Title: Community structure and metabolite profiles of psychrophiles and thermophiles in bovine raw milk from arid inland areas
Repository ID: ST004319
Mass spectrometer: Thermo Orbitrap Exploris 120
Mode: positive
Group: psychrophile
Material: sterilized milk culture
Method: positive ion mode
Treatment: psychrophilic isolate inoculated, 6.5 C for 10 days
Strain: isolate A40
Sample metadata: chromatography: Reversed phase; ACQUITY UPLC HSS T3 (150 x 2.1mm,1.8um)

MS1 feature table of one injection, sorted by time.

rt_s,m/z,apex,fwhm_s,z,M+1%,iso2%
40,118.9840,1.8e5,3,-,-,-
40,138.5109,1.6e5,3,-,-,-
40,147.5162,1.4e5,3,-,-,-
40,142.9779,1.4e5,4,-,-,-
40,184.0284,1.2e5,3,-,-,-
40,230.8903,1.2e5,3,-,-,-
40,250.9395,1.2e5,2,-,-,-
40,109.9788,1.1e5,3,-,-,-
40,313.9078,1.1e5,3,-,-,-
40,171.0061,9.3e4,3,-,-,-
40,243.9599,6.1e4,2,-,-,-
40,310.9088,6.1e4,1,-,-,-
40,312.9090,5.9e4,2,-,-,-
40,177.9579,5.4e4,4,-,-,-
40,445.8262,4.2e4,2,-,-,-
40,240.9536,1.7e5,4,-,-,-
40,219.8982,1.5e5,4,-,-,-
40,327.8850,1.3e5,2,-,-,-
40,182.9026,1.1e5,3,-,-,-
40,238.9534,1.1e5,3,-,-,-
40,306.8696,8.3e4,2,-,-,-
40,105.4836,8.0e4,3,-,-,-
40,133.9749,7.8e4,2,-,-,-
40,311.9076,7.5e4,3,-,-,-
40,192.9767,7.3e4,3,-,-,-
40,104.0304,7.0e4,4,-,-,-
40,326.8863,7.0e4,2,-,-,-
40,279.9249,6.7e4,3,-,-,-
40,153.9369,6.3e4,3,-,-,-
40,347.8182,5.4e4,4,-,-,-
40,125.4962,5.4e4,3,-,-,-
40,273.9561,5.3e4,2,-,-,-
40,194.9753,5.2e4,3,-,-,-
40,169.9606,4.8e4,3,-,-,-
40,215.9373,4.7e4,3,-,-,-
40,186.8993,4.4e4,2,-,-,-
40,181.9886,4.0e4,2,-,-,-
41,171.9324,3.6e5,3,-,-,-
41,266.9386,2.8e5,4,-,-,-
41,116.4909,2.4e5,3,-,-,-
41,190.9795,1.5e5,3,-,-,-
41,127.4964,1.3e5,3,-,-,-
41,119.4918,1.3e5,3,-,-,-
41,151.9500,1.3e5,3,-,-,-
41,126.4961,1.2e5,3,-,-,-
41,153.9487,8.9e4,3,-,-,-
41,237.9551,8.7e4,3,-,-,-
41,155.9375,6.7e4,2,-,-,-
41,325.8853,6.6e4,2,-,-,-
41,106.4836,6.5e4,3,-,-,-
41,195.9686,6.2e4,4,-,-,-
41,130.5259,5.8e4,3,-,-,-
41,331.8872,4.1e4,2,-,-,-
41,191.9304,4.0e4,3,-,-,-
41,213.9376,3.8e4,3,-,-,-
41,195.9270,3.7e5,3,-,-,-
41,149.9530,2.0e5,3,-,-,-
41,329.8856,1.9e5,2,-,-,-
41,167.9320,1.9e5,3,-,-,-
41,170.9334,1.8e5,3,-,-,-
41,168.9332,1.6e5,3,-,-,-
41,189.8989,1.0e5,3,-,-,-
41,392.8158,9.6e4,4,-,-,-
41,167.9637,8.7e4,3,-,-,-
41,304.8689,8.7e4,3,-,-,-
41,126.9969,7.4e4,2,-,-,-
41,217.9380,7.2e4,3,-,-,-
41,251.9302,6.6e4,4,-,-,-
41,114.9881,6.0e4,3,-,-,-
41,154.4860,5.4e4,4,-,-,-
41,152.9383,5.3e4,2,-,-,-
41,220.9064,5.3e4,3,-,-,-
41,118.9927,5.2e4,2,-,-,-
41,193.9895,4.1e4,2,-,-,-
41,130.9057,3.9e4,1,-,-,-
41,169.9318,2.8e5,3,-,-,-
41,117.9916,2.5e5,3,-,-,-
41,201.9288,2.4e5,3,-,-,-
41,159.9651,1.9e5,2,-,-,-
41,106.9831,1.4e5,3,-,-,-
41,105.9828,1.2e5,3,-,-,-
41,173.9338,1.1e5,3,-,-,-
41,187.8981,7.7e4,2,-,-,-
41,111.0393,5.8e4,4,-,-,-
41,236.9532,4.8e4,4,-,-,-
41,185.8981,4.7e4,2,-,-,-
41,109.0225,4.5e4,3,-,-,-
41,149.9882,4.5e4,1,-,-,-
41,180.0658,4.0e4,2,-,-,-
41,128.4972,3.9e4,3,-,-,-
41,158.9528,4.2e4,1,-,-,-
42,146.0814,4.4e4,2,-,-,-
42,151.9832,3.7e4,2,-,-,-
42,266.9280,5.3e4,2,-,-,-
42,289.2492,4.8e4,3,-,-,-
43,298.8780,1.1e5,1,-,-,-
43,366.8657,9.9e4,1,-,-,-
43,350.8939,9.7e4,2,-,-,-
43,418.8792,9.5e4,2,-,-,-
43,554.8549,8.7e4,2,-,-,-
